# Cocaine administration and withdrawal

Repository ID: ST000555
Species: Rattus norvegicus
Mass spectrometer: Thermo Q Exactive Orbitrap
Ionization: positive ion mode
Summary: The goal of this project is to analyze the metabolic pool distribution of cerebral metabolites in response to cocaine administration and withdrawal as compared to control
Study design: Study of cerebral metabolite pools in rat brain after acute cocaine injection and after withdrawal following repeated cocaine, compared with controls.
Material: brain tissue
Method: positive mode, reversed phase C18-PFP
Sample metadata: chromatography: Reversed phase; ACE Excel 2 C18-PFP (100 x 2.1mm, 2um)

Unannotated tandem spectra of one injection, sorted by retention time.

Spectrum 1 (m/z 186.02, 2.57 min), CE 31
m/z: 110.15; Int: 1.00
m/z: 111.10; Int: 0.07
m/z: 167.10; Int: 0.29
m/z: 168.12; Int: 0.04

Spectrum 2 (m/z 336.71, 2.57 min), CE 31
m/z: 278.16; Int: 0.24
m/z: 290.14; Int: 0.22
m/z: 291.21; Int: 0.30
m/z: 293.15; Int: 0.14
m/z: 294.31; Int: 0.11
m/z: 295.13; Int: 1.00
m/z: 309.13; Int: 0.16
m/z: 310.05; Int: 0.12
m/z: 318.16; Int: 0.20
m/z: 319.18; Int: 0.39

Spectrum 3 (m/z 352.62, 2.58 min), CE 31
m/z: 162.06; Int: 0.12
m/z: 202.17; Int: 0.07
m/z: 213.99; Int: 0.16
m/z: 215.08; Int: 0.09
m/z: 216.01; Int: 0.06
m/z: 294.11; Int: 0.43
m/z: 311.13; Int: 1.00
m/z: 333.24; Int: 0.07
m/z: 334.18; Int: 0.06
m/z: 335.23; Int: 0.16

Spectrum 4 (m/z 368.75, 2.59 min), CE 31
m/z: 185.20; Int: 0.45
m/z: 323.36; Int: 0.54
m/z: 337.16; Int: 0.55
m/z: 338.19; Int: 0.90
m/z: 339.07; Int: 0.99
m/z: 340.24; Int: 0.46
m/z: 341.25; Int: 1.00
m/z: 347.38; Int: 0.56
m/z: 350.29; Int: 0.98
m/z: 351.26; Int: 0.45

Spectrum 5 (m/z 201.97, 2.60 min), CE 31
m/z: 129.07; Int: 0.10
m/z: 142.14; Int: 0.14
m/z: 143.19; Int: 0.61
m/z: 155.11; Int: 0.10
m/z: 156.18; Int: 0.10
m/z: 159.06; Int: 1.00
m/z: 160.15; Int: 0.23
m/z: 183.09; Int: 0.32
m/z: 184.09; Int: 0.37
m/z: 185.14; Int: 0.18

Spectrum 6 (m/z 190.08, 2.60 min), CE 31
m/z: 144.11; Int: 0.08
m/z: 171.99; Int: 1.00
m/z: 173.02; Int: 0.10
m/z: 190.03; Int: 0.23

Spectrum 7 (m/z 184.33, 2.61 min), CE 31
m/z: 109.15; Int: 0.11
m/z: 110.09; Int: 1.00
m/z: 166.09; Int: 0.03
m/z: 167.08; Int: 0.28

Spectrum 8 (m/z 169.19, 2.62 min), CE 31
m/z: 150.11; Int: 0.21
m/z: 151.10; Int: 1.00
m/z: 152.12; Int: 0.05

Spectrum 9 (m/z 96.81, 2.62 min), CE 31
m/z: 55.19; Int: 0.22
m/z: 67.31; Int: 0.11
m/z: 68.14; Int: 0.22
m/z: 69.04; Int: 1.00
m/z: 79.14; Int: 0.96

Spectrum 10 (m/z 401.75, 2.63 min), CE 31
m/z: 315.38; Int: 0.52
m/z: 342.34; Int: 0.31
m/z: 356.16; Int: 0.45
m/z: 357.75; Int: 0.52
m/z: 381.18; Int: 1.00
m/z: 382.23; Int: 0.73
m/z: 383.27; Int: 0.69
m/z: 384.23; Int: 0.91
m/z: 385.25; Int: 0.39
m/z: 391.80; Int: 0.48

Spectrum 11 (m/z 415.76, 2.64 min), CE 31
m/z: 327.04; Int: 0.15
m/z: 355.24; Int: 0.15
m/z: 356.07; Int: 0.48
m/z: 357.12; Int: 0.22
m/z: 380.82; Int: 0.17
m/z: 386.17; Int: 0.13
m/z: 397.10; Int: 0.40
m/z: 398.16; Int: 0.73
m/z: 399.19; Int: 1.00
m/z: 406.31; Int: 0.21

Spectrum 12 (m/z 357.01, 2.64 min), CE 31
m/z: 340.11; Int: 1.00

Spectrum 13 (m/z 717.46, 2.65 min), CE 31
m/z: 575.79; Int: 0.04
m/z: 613.58; Int: 0.20
m/z: 652.56; Int: 0.13
m/z: 656.66; Int: 0.36
m/z: 676.59; Int: 0.13
m/z: 680.94; Int: 1.00
m/z: 681.96; Int: 0.04

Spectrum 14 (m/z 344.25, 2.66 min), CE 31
m/z: 327.19; Int: 1.00

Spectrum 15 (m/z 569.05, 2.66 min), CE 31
m/z: 223.11; Int: 1.00
m/z: 224.22; Int: 0.14
m/z: 447.39; Int: 0.05
m/z: 501.78; Int: 0.04
m/z: 507.78; Int: 0.07
m/z: 511.02; Int: 0.18
m/z: 516.81; Int: 0.11
m/z: 535.83; Int: 0.14
m/z: 546.36; Int: 0.05
m/z: 556.90; Int: 0.18

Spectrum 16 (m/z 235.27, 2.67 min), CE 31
m/z: 86.11; Int: 1.00
m/z: 87.19; Int: 0.05

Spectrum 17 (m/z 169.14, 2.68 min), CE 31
m/z: 150.18; Int: 0.39
m/z: 151.10; Int: 1.00

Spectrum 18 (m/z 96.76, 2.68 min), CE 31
m/z: 55.32; Int: 0.21
m/z: 56.23; Int: 0.11
m/z: 68.19; Int: 0.07
m/z: 69.18; Int: 1.00
m/z: 79.04; Int: 0.69

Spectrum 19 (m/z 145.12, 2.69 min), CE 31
m/z: 85.08; Int: 1.00
m/z: 86.08; Int: 0.06
m/z: 99.16; Int: 0.03
m/z: 103.23; Int: 0.04
m/z: 127.05; Int: 0.47

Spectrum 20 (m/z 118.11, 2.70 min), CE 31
m/z: 72.11; Int: 1.00

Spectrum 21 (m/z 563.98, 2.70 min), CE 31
m/z: 312.43; Int: 0.72
m/z: 425.24; Int: 0.61
m/z: 462.11; Int: 0.48
m/z: 468.31; Int: 0.66
m/z: 504.92; Int: 1.00
m/z: 510.69; Int: 0.99
m/z: 511.31; Int: 0.61
m/z: 543.92; Int: 0.72
m/z: 552.06; Int: 0.56
m/z: 555.16; Int: 0.58

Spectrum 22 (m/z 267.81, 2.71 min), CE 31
m/z: 126.20; Int: 0.24
m/z: 182.25; Int: 0.52
m/z: 190.09; Int: 0.30
m/z: 211.09; Int: 1.00
m/z: 237.97; Int: 0.29
m/z: 239.06; Int: 0.23
m/z: 240.05; Int: 0.21
m/z: 249.17; Int: 0.65
m/z: 250.12; Int: 0.41
m/z: 251.04; Int: 0.39

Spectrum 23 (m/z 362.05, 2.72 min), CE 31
m/z: 344.13; Int: 1.00

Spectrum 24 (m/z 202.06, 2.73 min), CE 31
m/z: 154.09; Int: 0.04
m/z: 155.12; Int: 0.29
m/z: 156.06; Int: 1.00
m/z: 157.09; Int: 0.04
m/z: 183.87; Int: 0.03
m/z: 184.97; Int: 0.10

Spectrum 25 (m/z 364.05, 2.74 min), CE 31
m/z: 345.14; Int: 0.49
m/z: 346.10; Int: 1.00

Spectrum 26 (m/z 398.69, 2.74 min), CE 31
m/z: 200.14; Int: 0.33
m/z: 246.00; Int: 0.62
m/z: 339.09; Int: 0.59
m/z: 340.25; Int: 0.35
m/z: 341.51; Int: 0.37
m/z: 352.24; Int: 1.00
m/z: 353.91; Int: 0.71
m/z: 355.55; Int: 0.45
m/z: 380.22; Int: 0.55
m/z: 381.39; Int: 0.41

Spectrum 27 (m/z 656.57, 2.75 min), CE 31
m/z: 563.19; Int: 0.05
m/z: 591.07; Int: 0.08
m/z: 595.52; Int: 0.31
m/z: 623.50; Int: 0.07
m/z: 630.46; Int: 0.05
m/z: 636.53; Int: 0.05
m/z: 643.20; Int: 0.12
m/z: 644.15; Int: 0.04
m/z: 644.83; Int: 1.00
m/z: 647.43; Int: 0.12

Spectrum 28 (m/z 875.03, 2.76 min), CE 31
m/z: 720.66; Int: 0.38
m/z: 793.34; Int: 0.62
m/z: 817.31; Int: 0.41
m/z: 822.78; Int: 0.34
m/z: 823.39; Int: 1.00
m/z: 829.22; Int: 0.32
m/z: 836.51; Int: 0.51
m/z: 853.31; Int: 0.44
m/z: 862.95; Int: 0.75
m/z: 863.64; Int: 0.42

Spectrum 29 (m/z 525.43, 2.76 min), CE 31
m/z: 217.01; Int: 0.10
m/z: 245.07; Int: 0.19
m/z: 416.10; Int: 0.05
m/z: 427.43; Int: 0.08
m/z: 476.75; Int: 0.12
m/z: 483.90; Int: 1.00
m/z: 500.25; Int: 0.05
m/z: 511.50; Int: 0.63
m/z: 514.81; Int: 0.23
m/z: 515.78; Int: 0.12

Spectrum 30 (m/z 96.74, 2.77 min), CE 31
m/z: 55.02; Int: 0.13
m/z: 67.19; Int: 0.22
m/z: 68.28; Int: 0.30
m/z: 69.09; Int: 0.94
m/z: 79.14; Int: 1.00

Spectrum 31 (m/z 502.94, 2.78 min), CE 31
m/z: 177.18; Int: 0.25
m/z: 205.04; Int: 0.26
m/z: 333.03; Int: 0.17
m/z: 447.41; Int: 1.00
m/z: 448.28; Int: 0.10
m/z: 451.84; Int: 0.92
m/z: 483.57; Int: 0.10
m/z: 484.57; Int: 0.05
m/z: 493.80; Int: 0.10
m/z: 494.42; Int: 0.06

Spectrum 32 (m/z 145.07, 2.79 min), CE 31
m/z: 85.13; Int: 1.00
m/z: 86.09; Int: 0.07
m/z: 99.13; Int: 0.04
m/z: 103.07; Int: 0.05
m/z: 127.04; Int: 0.52

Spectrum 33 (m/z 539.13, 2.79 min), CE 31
m/z: 377.22; Int: 1.00

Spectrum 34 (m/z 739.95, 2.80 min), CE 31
m/z: 235.15; Int: 0.20
m/z: 263.12; Int: 0.20
m/z: 644.62; Int: 0.97
m/z: 645.27; Int: 0.44
m/z: 664.22; Int: 0.17
m/z: 669.91; Int: 0.25
m/z: 674.28; Int: 1.00
m/z: 681.35; Int: 0.27
m/z: 682.07; Int: 0.28
m/z: 687.46; Int: 0.23

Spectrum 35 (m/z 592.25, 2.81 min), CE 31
m/z: 235.22; Int: 0.25
m/z: 263.10; Int: 0.20
m/z: 448.64; Int: 0.12
m/z: 483.85; Int: 1.00
m/z: 511.23; Int: 0.13
m/z: 511.84; Int: 0.19
m/z: 512.88; Int: 0.13
m/z: 515.82; Int: 0.10
m/z: 566.95; Int: 0.09
m/z: 569.19; Int: 0.12

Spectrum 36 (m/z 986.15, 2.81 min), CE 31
m/z: 664.21; Int: 0.21
m/z: 853.23; Int: 0.28
m/z: 888.79; Int: 0.23
m/z: 898.67; Int: 0.58
m/z: 927.90; Int: 0.23
m/z: 934.07; Int: 0.55
m/z: 934.68; Int: 0.54
m/z: 966.35; Int: 1.00
m/z: 967.24; Int: 0.58
m/z: 974.41; Int: 0.56

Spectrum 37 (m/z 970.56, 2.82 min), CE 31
m/z: 897.08; Int: 0.15
m/z: 925.68; Int: 0.19
m/z: 926.48; Int: 0.18
m/z: 929.64; Int: 0.42
m/z: 940.46; Int: 0.43
m/z: 943.42; Int: 0.15
m/z: 944.21; Int: 1.00
m/z: 947.05; Int: 0.23
m/z: 957.63; Int: 0.29
m/z: 959.79; Int: 0.26

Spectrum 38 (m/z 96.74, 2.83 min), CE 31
m/z: 55.12; Int: 0.41
m/z: 69.19; Int: 1.00
m/z: 79.17; Int: 0.35
m/z: 97.06; Int: 0.10

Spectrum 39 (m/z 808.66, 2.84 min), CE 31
m/z: 774.86; Int: 0.27
m/z: 781.73; Int: 0.37
m/z: 783.00; Int: 0.26
m/z: 783.75; Int: 0.28
m/z: 786.22; Int: 0.42
m/z: 787.01; Int: 1.00
m/z: 789.23; Int: 0.32
m/z: 795.57; Int: 0.27
m/z: 796.70; Int: 0.31
m/z: 798.02; Int: 0.42

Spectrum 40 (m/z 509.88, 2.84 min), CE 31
m/z: 177.12; Int: 0.30
m/z: 205.10; Int: 0.34
m/z: 333.10; Int: 0.19
m/z: 334.26; Int: 0.05
m/z: 449.40; Int: 0.07
m/z: 454.43; Int: 1.00
m/z: 458.78; Int: 0.95
m/z: 459.45; Int: 0.06
m/z: 496.79; Int: 0.05
m/z: 500.95; Int: 0.12

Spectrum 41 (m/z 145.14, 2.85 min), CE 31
m/z: 85.09; Int: 1.00
m/z: 86.08; Int: 0.06
m/z: 99.09; Int: 0.04
m/z: 103.08; Int: 0.05
m/z: 127.03; Int: 0.51

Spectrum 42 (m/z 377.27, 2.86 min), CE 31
m/z: 243.11; Int: 1.00
m/z: 244.13; Int: 0.11
m/z: 359.17; Int: 0.14
m/z: 360.21; Int: 0.03

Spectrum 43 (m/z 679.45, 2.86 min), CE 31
m/z: 333.04; Int: 0.08
m/z: 550.18; Int: 0.08
m/z: 568.68; Int: 0.27
m/z: 599.40; Int: 0.18
m/z: 604.99; Int: 0.10
m/z: 605.67; Int: 1.00
m/z: 611.20; Int: 0.15
m/z: 633.38; Int: 0.10
m/z: 667.37; Int: 0.13
m/z: 668.10; Int: 0.09

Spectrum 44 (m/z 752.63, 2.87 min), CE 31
m/z: 641.97; Int: 0.23
m/z: 664.61; Int: 0.21
m/z: 668.97; Int: 0.29
m/z: 714.68; Int: 0.23
m/z: 721.32; Int: 0.36
m/z: 733.22; Int: 0.34
m/z: 735.77; Int: 0.22
m/z: 737.82; Int: 0.35
m/z: 739.08; Int: 1.00
m/z: 740.03; Int: 0.21

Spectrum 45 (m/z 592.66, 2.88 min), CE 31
m/z: 217.13; Int: 0.11
m/z: 244.99; Int: 0.21
m/z: 483.85; Int: 0.10
m/z: 531.45; Int: 0.37
m/z: 558.84; Int: 0.19
m/z: 559.48; Int: 1.00
m/z: 563.00; Int: 0.11
m/z: 579.00; Int: 0.39
m/z: 579.76; Int: 0.14
m/z: 583.42; Int: 0.50

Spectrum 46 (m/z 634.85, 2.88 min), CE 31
m/z: 483.81; Int: 0.32
m/z: 553.09; Int: 0.21
m/z: 559.39; Int: 1.00
m/z: 569.20; Int: 0.18
m/z: 592.25; Int: 0.24
m/z: 592.92; Int: 0.16
m/z: 595.89; Int: 0.53
m/z: 596.58; Int: 0.26
m/z: 601.75; Int: 0.22
m/z: 625.94; Int: 0.15

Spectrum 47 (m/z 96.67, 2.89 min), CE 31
m/z: 55.19; Int: 0.21
m/z: 57.11; Int: 0.04
m/z: 67.12; Int: 0.05
m/z: 68.12; Int: 0.12
m/z: 69.13; Int: 1.00
m/z: 79.13; Int: 0.67

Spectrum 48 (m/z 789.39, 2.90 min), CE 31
m/z: 535.50; Int: 0.24
m/z: 674.28; Int: 0.21
m/z: 691.12; Int: 0.38
m/z: 708.03; Int: 0.73
m/z: 725.21; Int: 0.29
m/z: 743.83; Int: 0.49
m/z: 745.27; Int: 0.44
m/z: 751.22; Int: 0.36
m/z: 777.35; Int: 0.59
m/z: 778.04; Int: 1.00

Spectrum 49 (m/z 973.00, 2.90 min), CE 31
m/z: 928.73; Int: 0.38
m/z: 929.47; Int: 0.39
m/z: 932.32; Int: 0.87
m/z: 933.10; Int: 0.35
m/z: 942.83; Int: 0.42
m/z: 943.64; Int: 0.80
m/z: 946.56; Int: 1.00
m/z: 947.23; Int: 0.53
m/z: 960.32; Int: 0.35
m/z: 962.46; Int: 0.62

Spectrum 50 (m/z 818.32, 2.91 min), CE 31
m/z: 478.17; Int: 0.12
m/z: 559.21; Int: 0.18
m/z: 560.24; Int: 0.13
m/z: 644.74; Int: 0.52
m/z: 681.59; Int: 0.13
m/z: 755.51; Int: 0.43
m/z: 763.51; Int: 0.12
m/z: 764.11; Int: 0.15
m/z: 768.45; Int: 1.00
m/z: 793.53; Int: 0.64

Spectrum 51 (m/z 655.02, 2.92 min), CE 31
m/z: 478.24; Int: 0.05
m/z: 484.11; Int: 0.09
m/z: 511.50; Int: 0.05
m/z: 577.25; Int: 0.06
m/z: 595.42; Int: 0.08
m/z: 614.88; Int: 0.12
m/z: 627.68; Int: 0.07
m/z: 630.36; Int: 0.07
m/z: 644.19; Int: 0.06
m/z: 644.81; Int: 1.00

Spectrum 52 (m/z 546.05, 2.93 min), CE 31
m/z: 476.59; Int: 0.34
m/z: 478.11; Int: 0.18
m/z: 483.93; Int: 1.00
m/z: 502.42; Int: 0.27
m/z: 511.61; Int: 0.64
m/z: 515.83; Int: 0.83
m/z: 521.94; Int: 0.32
m/z: 525.32; Int: 0.33
m/z: 532.57; Int: 0.26
m/z: 536.30; Int: 0.43

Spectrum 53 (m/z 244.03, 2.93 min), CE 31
m/z: 198.03; Int: 1.00
m/z: 226.94; Int: 0.07

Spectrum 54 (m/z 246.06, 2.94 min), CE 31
m/z: 199.11; Int: 0.10
m/z: 200.03; Int: 1.00
m/z: 201.09; Int: 0.07
m/z: 228.87; Int: 0.11

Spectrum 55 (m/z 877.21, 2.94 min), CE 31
m/z: 517.91; Int: 0.47
m/z: 665.66; Int: 0.44
m/z: 693.54; Int: 0.85
m/z: 716.96; Int: 0.44
m/z: 726.22; Int: 1.00
m/z: 726.88; Int: 0.74
m/z: 791.65; Int: 0.90
m/z: 830.68; Int: 0.58
m/z: 832.69; Int: 0.57
m/z: 863.29; Int: 0.58

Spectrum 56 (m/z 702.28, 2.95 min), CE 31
m/z: 518.08; Int: 0.10
m/z: 649.63; Int: 0.10
m/z: 661.52; Int: 0.07
m/z: 665.28; Int: 1.00
m/z: 666.11; Int: 0.40
m/z: 666.98; Int: 0.08
m/z: 682.68; Int: 0.09
m/z: 684.42; Int: 0.10
m/z: 687.06; Int: 0.08
m/z: 693.22; Int: 0.10

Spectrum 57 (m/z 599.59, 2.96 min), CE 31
m/z: 217.20; Int: 0.08
m/z: 245.00; Int: 0.16
m/z: 416.27; Int: 0.06
m/z: 538.23; Int: 0.17
m/z: 538.83; Int: 0.09
m/z: 562.65; Int: 0.10
m/z: 563.34; Int: 0.07
m/z: 568.78; Int: 1.00
m/z: 586.19; Int: 0.29
m/z: 590.60; Int: 0.30

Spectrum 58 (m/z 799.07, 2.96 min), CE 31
m/z: 674.29; Int: 0.29
m/z: 691.24; Int: 0.23
m/z: 711.77; Int: 0.33
m/z: 717.36; Int: 0.63
m/z: 752.99; Int: 0.25
m/z: 754.08; Int: 0.39
m/z: 760.29; Int: 0.27
m/z: 783.83; Int: 0.25
m/z: 787.04; Int: 1.00
m/z: 787.82; Int: 0.36

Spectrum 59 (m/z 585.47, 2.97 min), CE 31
m/z: 345.71; Int: 0.24
m/z: 433.39; Int: 0.22
m/z: 444.23; Int: 0.32
m/z: 517.83; Int: 1.00
m/z: 518.58; Int: 0.70
m/z: 520.34; Int: 0.36
m/z: 536.96; Int: 0.27
m/z: 538.15; Int: 0.78
m/z: 542.89; Int: 0.18
m/z: 545.16; Int: 0.31

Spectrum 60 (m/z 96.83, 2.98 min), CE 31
m/z: 55.07; Int: 0.37
m/z: 57.11; Int: 0.11
m/z: 67.07; Int: 0.31
m/z: 69.15; Int: 1.00
m/z: 78.25; Int: 0.11
m/z: 79.17; Int: 0.68
